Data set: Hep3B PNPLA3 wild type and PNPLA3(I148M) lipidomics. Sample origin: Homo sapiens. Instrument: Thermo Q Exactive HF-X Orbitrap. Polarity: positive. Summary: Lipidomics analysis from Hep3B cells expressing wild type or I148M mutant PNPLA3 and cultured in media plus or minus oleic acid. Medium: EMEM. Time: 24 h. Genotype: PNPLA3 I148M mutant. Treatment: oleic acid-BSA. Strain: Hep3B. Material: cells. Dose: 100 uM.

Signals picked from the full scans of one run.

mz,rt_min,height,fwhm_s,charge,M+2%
1207.055,13.91,2.9e6,5,1,25
313.273,13.91,2.0e6,7,-,-
530.529,13.91,1.1e6,6,1,-
842.591,13.91,1.1e6,14,1,-
820.621,13.92,5.2e6,27,-,-
1234.017,13.92,3.2e6,6,1,37
719.649,13.92,7.7e5,53,-,-
468.389,13.92,7.1e5,57,-,-
337.273,13.94,6.3e6,7,1,-
667.613,13.94,1.9e6,67,-,-
339.289,13.96,5.7e6,7,1,-
601.519,13.96,5.0e6,6,1,-
686.626,13.96,4.5e6,64,1,-
619.529,13.96,2.4e6,6,1,13
827.633,13.96,9.3e5,23,-,-
352.246,13.96,6.7e5,34,1,-
716.553,13.96,6.6e5,68,-,-
1260.033,13.97,5.4e6,6,1,36
1052.690,13.97,1.3e6,8,1,24
666.658,13.97,1.0e6,39,1,-
663.567,13.97,8.3e5,7,1,-
1237.814,14.00,1.5e6,6,1,35
666.601,14.00,1.1e6,41,-,-
729.660,14.01,1.7e6,26,-,-
718.645,14.01,1.3e6,53,-,-
745.654,14.03,3.2e6,25,1,14
822.598,14.05,4.2e6,8,-,-
723.601,14.05,3.5e6,28,1,-
683.608,14.05,2.0e6,71,-,-
722.596,14.05,1.9e6,24,-,-
826.631,14.05,1.8e6,26,-,-
707.605,14.05,1.6e6,28,1,-
1011.905,14.05,1.2e6,16,1,26
1027.912,14.05,1.1e6,25,1,-
274.274,14.06,2.1e6,56,-,-
1005.856,14.06,1.3e6,27,-,-
704.630,14.06,6.8e5,32,-,-
271.151,14.06,6.5e5,28,-,-
496.420,14.08,1.1e6,56,-,-
730.660,14.08,6.0e5,16,-,-
682.653,14.09,3.2e6,63,1,-
818.566,14.09,2.7e6,7,1,10
665.655,14.09,2.0e6,64,-,-
944.703,14.09,1.3e6,9,1,-
641.597,14.09,1.3e6,7,1,-
665.511,14.09,1.2e6,6,1,-
660.556,14.09,1.0e6,15,-,-
742.572,14.09,9.2e5,25,-,-
313.321,14.09,8.6e5,54,-,-
966.685,14.09,6.1e5,6,1,-
655.565,14.11,1.6e6,8,1,-
600.571,14.11,9.6e5,6,1,-
658.624,14.11,9.0e5,6,1,-
640.563,14.12,1.4e6,6,1,-
618.582,14.12,1.2e6,7,1,-
772.621,14.14,4.1e6,17,1,-
712.587,14.14,3.4e6,6,1,15
691.527,14.14,3.2e6,9,1,15
703.626,14.14,2.8e6,60,-,-
768.587,14.14,2.6e6,24,1,-
733.516,14.14,1.3e6,6,1,19
369.351,14.14,8.8e5,10,1,-
841.640,14.14,6.5e5,10,-,-
868.582,14.14,6.2e5,5,-,-
686.573,14.15,3.9e6,9,1,14
629.550,14.15,3.4e6,7,1,-
717.542,14.15,3.0e6,6,-,-
888.647,14.15,2.6e6,11,1,-
707.498,14.15,1.7e6,10,1,21
860.614,14.15,1.2e6,12,-,-
633.581,14.15,1.1e6,6,1,-
684.611,14.15,1.0e6,41,-,-
792.551,14.17,3.4e6,7,1,-
910.636,14.17,1.3e6,6,1,25
732.589,14.17,1.2e6,27,1,-
866.201,14.17,6.8e5,6,1,98
1353.862,14.18,1.6e6,8,1,28
758.605,14.18,1.3e6,27,-,-
512.415,14.18,9.5e5,73,-,-
1540.130,14.18,7.8e5,5,1,51
1370.889,14.18,7.0e5,6,1,-
1120.770,14.20,1.9e6,8,1,25
1026.676,14.20,7.8e5,6,1,-
807.634,14.21,4.0e6,10,1,-
614.548,14.21,3.2e6,6,1,-
1558.175,14.21,9.7e5,8,1,-
782.653,14.21,6.5e5,7,-,-
796.620,14.23,6.5e6,13,1,18
574.555,14.23,4.0e6,6,1,-
861.617,14.23,6.9e5,12,-,-
230.124,14.23,5.9e5,24,-,-
592.566,14.24,4.1e6,8,1,-
946.571,14.24,7.4e5,6,-,-
872.566,14.24,6.4e5,10,-,-
781.620,14.26,3.5e6,10,1,-
822.637,14.26,3.3e6,12,1,11
848.612,14.26,2.7e6,14,1,-
890.662,14.26,2.4e6,12,1,-
637.558,14.26,1.7e6,13,-,-
878.585,14.26,1.6e6,7,1,-
